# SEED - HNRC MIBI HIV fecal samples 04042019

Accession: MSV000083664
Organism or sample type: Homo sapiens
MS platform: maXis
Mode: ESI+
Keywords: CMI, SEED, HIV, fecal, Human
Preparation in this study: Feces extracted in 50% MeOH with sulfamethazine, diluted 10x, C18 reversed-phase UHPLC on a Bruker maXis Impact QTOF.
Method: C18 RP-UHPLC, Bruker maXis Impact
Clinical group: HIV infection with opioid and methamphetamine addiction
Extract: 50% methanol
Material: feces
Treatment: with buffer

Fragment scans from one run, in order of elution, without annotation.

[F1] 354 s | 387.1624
(136.9219 100) | (138.9191 5) | (154.9319 54) | (172.9429 25) | (190.9540 13) | (192.8797 4) | (305.1068 23) | (323.1207 20)
(341.1342 25) | (359.1429 5)

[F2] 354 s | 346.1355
(136.9220 100) | (154.9326 53) | (172.9440 23) | (190.9545 13) | (192.8744 5) | (225.1513 4) | (243.1609 4) | (305.1038 4)
(323.1153 8) | (342.1352 4)

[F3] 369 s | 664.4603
(87.0440 18) | (89.0609 43) | (131.0728 12) | (133.0871 100) | (134.0885 9) | (142.9383 18) | (175.0959 25) | (177.1122 63)
(193.1252 8) | (219.1238 10) | (221.1360 8) | (265.1619 8) | (275.2318 6) | (581.2978 11) | (585.4008 8) | (596.2574 7)
(647.4346 6) | (664.4541 9)

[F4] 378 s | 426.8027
(90.0557 50) | (223.1366 16) | (241.1483 15) | (259.1577 15) | (266.1789 64) | (267.1826 14) | (272.2225 10) | (284.1903 91)
(285.1934 18) | (302.2005 68) | (303.2037 12) | (310.1689 91) | (311.1717 15) | (320.2114 10) | (328.1789 100) | (329.1821 16)
(346.1879 18) | (399.2144 10)

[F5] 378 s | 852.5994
(310.1696 9) | (316.1861 100) | (328.1795 16) | (399.2169 6) | (537.3946 5) | (581.3837 73) | (582.3870 26) | (757.4710 7)

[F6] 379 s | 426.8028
(90.0558 36) | (223.1373 12) | (241.1492 20) | (259.1589 15) | (266.1795 69) | (267.1817 12) | (272.2217 14) | (284.1903 85)
(285.1953 10) | (302.2004 69) | (303.2064 9) | (310.1676 86) | (311.1718 10) | (320.2082 11) | (328.1798 100) | (329.1825 18)
(346.1899 21) | (399.2155 13)

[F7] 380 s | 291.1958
(81.0719 10) | (81.9984 10) | (95.0874 9) | (112.0376 14) | (126.0241 9) | (128.0037 12) | (146.0130 10) | (223.1384 34)
(225.1535 22) | (241.1481 29) | (243.1631 8) | (254.2097 14) | (259.1576 27) | (266.1790 100) | (267.1827 14) | (282.1754 14)
(284.1893 85) | (285.1933 20)

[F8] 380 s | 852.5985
(310.1700 8) | (316.1861 100) | (328.1803 13) | (399.2171 7) | (581.3832 64) | (582.3871 21) | (583.3887 5) | (757.4706 11)

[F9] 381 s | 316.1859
(134.0208 3) | (268.2991 16) | (280.2991 5) | (288.1793 3) | (298.3100 9) | (299.3153 4) | (316.1859 100)

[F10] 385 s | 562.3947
(89.0603 20) | (121.0668 16) | (133.0871 33) | (147.0840 7) | (149.0959 6) | (163.1106 8) | (165.0904 13) | (177.1134 12)
(219.1746 40) | (263.2021 34) | (264.2024 5) | (294.2032 100) | (295.2065 8) | (316.1824 7) | (447.2576 9) | (545.3632 13)
(546.3699 6) | (562.3919 5)

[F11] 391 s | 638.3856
(638.3870 100)

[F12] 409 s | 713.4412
(89.0607 6) | (121.0635 2) | (177.1103 2) | (178.1161 2) | (247.2042 3) | (291.2361 2) | (363.1764 3) | (451.2330 2)
(713.4449 100)

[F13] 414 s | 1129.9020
(195.1383 4) | (323.2731 5) | (341.2835 16) | (342.2880 4) | (357.2784 6) | (359.2944 100) | (360.2979 24) | (361.3022 4)

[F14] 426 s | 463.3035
(95.0854 2) | (111.0423 3) | (151.0749 2) | (186.0896 2) | (339.2297 2) | (345.2375 13) | (346.2441 2) | (463.3024 100)

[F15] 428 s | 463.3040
(156.0770 3) | (337.1548 4) | (345.2354 19) | (346.2422 4) | (377.1947 3) | (380.2202 3) | (419.2554 4) | (463.3029 100)

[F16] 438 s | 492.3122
(133.0849 7) | (144.0803 5) | (177.1109 6) | (194.0270 9) | (344.2256 6) | (395.2306 9) | (396.2261 6) | (413.2349 25)
(431.2467 16) | (450.2589 6) | (474.3062 100) | (475.3075 37) | (476.3069 9) | (492.3051 6)

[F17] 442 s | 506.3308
(208.0436 11) | (488.3202 100) | (489.3232 34) | (490.3236 8)

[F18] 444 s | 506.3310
(208.0419 11) | (488.3205 100) | (489.3232 36) | (490.3224 7)

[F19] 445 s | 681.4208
(317.2104 6) | (678.4490 11) | (679.4477 5) | (681.4180 100)

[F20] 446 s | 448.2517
(194.0262 39) | (195.0281 6) | (196.0253 5) | (402.2466 6) | (430.2426 90) | (431.2446 41) | (432.2423 8) | (448.2519 100)

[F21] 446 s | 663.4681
(317.2058 14) | (331.2217 6) | (537.3526 12) | (663.4595 100)

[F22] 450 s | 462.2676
(208.0431 39) | (209.0468 7) | (210.0410 4) | (416.2613 5) | (444.2574 75) | (445.2612 29) | (446.2592 6) | (462.2673 100)

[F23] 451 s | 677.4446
(317.2015 4) | (619.4343 4) | (677.4485 100)

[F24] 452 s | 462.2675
(208.0430 38) | (209.0494 8) | (444.2578 87) | (445.2593 24) | (446.2562 6) | (462.2675 100)

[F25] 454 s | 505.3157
(80.9486 9) | (128.9547 7) | (135.0040 6) | (319.1165 5) | (331.2257 9) | (375.1767 7) | (488.3192 14) | (489.3184 7)
(505.3157 100)

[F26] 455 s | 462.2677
(80.9475 7) | (207.0323 11) | (208.0431 40) | (209.0503 8) | (210.0324 9) | (223.0665 12) | (225.0465 14) | (226.0439 7)
(281.0538 25) | (299.0625 20) | (301.0598 8) | (416.2677 9) | (444.2579 79) | (445.2602 25) | (462.2690 100)

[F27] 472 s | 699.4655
(307.2608 5) | (699.4657 100)

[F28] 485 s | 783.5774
(245.1550 4) | (337.2542 6) | (355.2637 100) | (356.2666 30) | (357.2773 30) | (358.2791 7) | (373.2774 10) | (729.5433 6)

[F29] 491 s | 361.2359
(131.6810 5) | (361.2338 100)

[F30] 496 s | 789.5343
(124.0806 2) | (310.2819 2) | (787.5631 3) | (789.5328 100)

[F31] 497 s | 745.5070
(128.9592 1) | (161.1316 1) | (309.2814 3) | (310.2838 2) | (357.2781 3) | (743.2646 1) | (745.5080 100)

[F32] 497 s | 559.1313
(223.0638 15) | (224.0643 7) | (225.0533 7) | (227.0396 5) | (266.9948 4) | (269.0007 4) | (283.0514 5) | (287.0049 4)
(301.0573 4) | (301.2073 13) | (355.0727 6) | (356.0683 6) | (357.0671 20) | (559.1294 100)

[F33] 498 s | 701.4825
(184.0755 3) | (216.9228 1) | (311.2803 1) | (701.4814 100)

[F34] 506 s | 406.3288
(321.2104 17) | (339.2219 30) | (340.2281 14) | (360.3207 100) | (361.3293 26) | (406.3290 46)

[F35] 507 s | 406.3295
(321.2106 44) | (339.2192 75) | (360.3258 100)

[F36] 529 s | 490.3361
(208.0434 14) | (472.3243 100) | (473.3274 31) | (474.3273 8)

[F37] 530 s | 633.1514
(223.0647 7) | (224.0653 4) | (225.0452 4) | (225.0636 6) | (266.9998 5) | (282.0484 3) | (283.0493 5) | (285.0099 4)
(286.0114 3) | (287.0070 5) | (299.0638 5) | (301.0583 6) | (355.0719 11) | (356.0732 7) | (357.0678 20) | (358.0676 4)
(373.0962 4) | (633.1503 100)

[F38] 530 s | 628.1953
(149.0451 11) | (207.0334 12) | (223.0641 66) | (225.0424 21) | (266.9997 19) | (281.0510 29) | (285.0086 33) | (299.0610 37)
(300.0644 14) | (341.0179 12) | (342.0205 11) | (355.0707 100) | (356.0709 35) | (357.0678 18) | (359.0305 19) | (371.1008 23)
(625.3919 24) | (626.4004 10)

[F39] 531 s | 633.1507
(223.0603 5) | (224.0638 8) | (225.0570 4) | (226.0523 4) | (267.0040 4) | (268.9979 5) | (281.0496 5) | (282.0532 4)
(285.0119 7) | (299.0641 6) | (301.0623 6) | (302.0627 4) | (355.0721 14) | (356.0689 17) | (357.0709 16) | (358.0698 4)
(431.0916 4) | (633.1506 100)

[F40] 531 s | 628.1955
(73.0480 11) | (223.0618 44) | (225.0426 30) | (266.9991 20) | (281.0512 29) | (285.0088 34) | (286.0060 14) | (299.0623 31)
(300.0647 10) | (341.0191 26) | (342.0201 13) | (355.0703 100) | (356.0722 35) | (357.0709 16) | (359.0297 18) | (371.1015 26)
(625.3955 39) | (626.4011 20)

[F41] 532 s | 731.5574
(109.1037 4) | (121.1009 5) | (161.1317 6) | (181.1234 5) | (189.1638 6) | (201.1648 8) | (203.1767 4) | (215.1795 9)
(221.1527 4) | (249.1875 5) | (339.2681 5) | (357.2794 100) | (358.2812 20) | (359.2823 5) | (729.5103 4)

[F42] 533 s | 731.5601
(133.0872 4) | (163.1474 6) | (167.1069 4) | (179.1022 4) | (184.8898 5) | (195.1385 5) | (201.1667 8) | (209.1537 5)
(215.1809 8) | (221.1542 5) | (249.1841 4) | (321.2590 5) | (339.2703 6) | (357.2784 100) | (358.2818 24) | (359.2920 5)
(713.5794 4) | (729.5054 8)

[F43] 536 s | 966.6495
(254.2095 2) | (763.5076 2) | (966.6492 100)

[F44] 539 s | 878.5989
(216.9250 1) | (254.2101 1) | (255.2121 1) | (313.2770 1) | (857.6103 1) | (858.6173 1) | (878.5961 100)

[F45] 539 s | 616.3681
(184.8879 10) | (247.9343 6) | (292.9242 8) | (331.9548 14) | (346.7826 7) | (351.9668 14) | (371.9698 8) | (393.9717 34)
(413.9763 22) | (415.9747 7) | (433.9820 9) | (455.9891 20) | (457.9762 6) | (475.9932 22) | (477.9889 36) | (540.0025 100)
(558.0137 30) | (616.3701 83)

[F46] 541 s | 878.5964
(177.1116 1) | (254.2134 2) | (255.2168 2) | (878.5960 100)

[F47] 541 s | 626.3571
(541.0104 8) | (622.0252 4) | (623.0332 100) | (624.0338 26) | (626.3557 12)

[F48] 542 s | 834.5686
(254.2148 3) | (255.2163 1) | (298.2349 1) | (495.3068 1) | (834.5723 100)

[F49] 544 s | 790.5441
(133.0884 1) | (254.2107 1) | (255.2146 1) | (298.2392 1) | (537.3314 1) | (790.5452 100)

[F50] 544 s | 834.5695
(80.0562 3) | (834.5753 100)

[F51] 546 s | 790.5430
(216.9264 2) | (254.2118 2) | (739.4305 1) | (790.5448 100)

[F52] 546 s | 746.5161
(164.9235 1) | (222.8788 1) | (342.7735 1) | (746.5177 100)

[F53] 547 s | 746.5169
(164.9206 2) | (255.2129 1) | (284.8163 1) | (493.3160 1) | (746.5181 100)

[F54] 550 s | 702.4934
(702.4922 100)

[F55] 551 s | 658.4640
(184.8868 2) | (405.2711 2) | (658.4675 100)

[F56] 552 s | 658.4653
(405.2664 2) | (658.4674 100)

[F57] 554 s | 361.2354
(184.8904 14) | (361.2347 100)

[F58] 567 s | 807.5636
(227.1983 3) | (807.5602 100)

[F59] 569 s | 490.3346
(184.8872 4) | (208.0428 23) | (490.3336 100)

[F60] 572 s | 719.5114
(216.9237 1) | (227.1962 1) | (264.2659 1) | (499.2728 1) | (623.4074 1) | (717.4832 1) | (719.5065 100)

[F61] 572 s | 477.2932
(80.9477 8) | (91.0555 8) | (147.1165 9) | (177.0094 6) | (184.8907 17) | (185.8889 5) | (242.8509 5) | (251.0445 6)
(253.0434 100) | (254.0505 5) | (271.0505 6) | (309.1023 70) | (310.1082 19) | (327.1106 4) | (363.1709 6) | (365.1673 36)
(461.2595 5) | (474.3420 7)

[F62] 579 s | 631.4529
(80.9497 7) | (140.0661 4) | (184.8925 6) | (223.0604 5) | (244.8454 6) | (355.0693 7) | (356.0696 4) | (631.4547 100)

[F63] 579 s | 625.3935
(477.9913 5) | (540.0059 12) | (622.0293 100) | (623.0327 25) | (625.3942 5)

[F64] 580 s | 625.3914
(393.9715 4) | (477.9906 5) | (540.0053 13) | (622.0295 100) | (623.0319 25) | (625.3909 4)

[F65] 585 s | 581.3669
(90.9762 4) | (242.8469 4) | (252.8693 4) | (280.2644 4) | (282.2812 7) | (284.2945 4) | (299.3101 3) | (581.3658 100)

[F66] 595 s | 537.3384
(80.9479 3) | (184.8887 5) | (206.8978 3) | (242.8461 4) | (254.2439 3) | (281.2947 6) | (282.2786 32) | (283.2851 8)
(299.3102 4) | (499.2765 4) | (537.3385 100)

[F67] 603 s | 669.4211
(140.0695 5) | (206.8957 6) | (242.8487 4) | (669.4198 100)

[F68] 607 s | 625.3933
(477.9915 6) | (540.0054 13) | (558.0169 4) | (622.0297 100) | (623.0328 26) | (625.3925 9)

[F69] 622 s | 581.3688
(158.9648 2) | (184.8865 2) | (198.8634 2) | (215.0924 2) | (216.9225 3) | (581.3644 100)

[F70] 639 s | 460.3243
(80.9486 6) | (96.9233 4) | (158.9628 7) | (175.0337 4) | (184.8870 7) | (194.0271 28) | (195.0353 13) | (460.3234 100)

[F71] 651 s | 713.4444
(80.9465 5) | (90.9774 6) | (216.9217 7) | (226.9540 7) | (713.4482 100)

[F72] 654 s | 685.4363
(685.4359 100)

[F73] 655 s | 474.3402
(90.9779 2) | (132.9885 2) | (184.8899 2) | (200.9519 2) | (208.0415 12) | (209.0490 4) | (210.0434 2) | (471.3491 2)
(472.3261 2) | (474.3409 100)

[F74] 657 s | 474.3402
(208.0435 17) | (209.0488 8) | (210.0441 1) | (471.3273 1) | (474.3408 100)
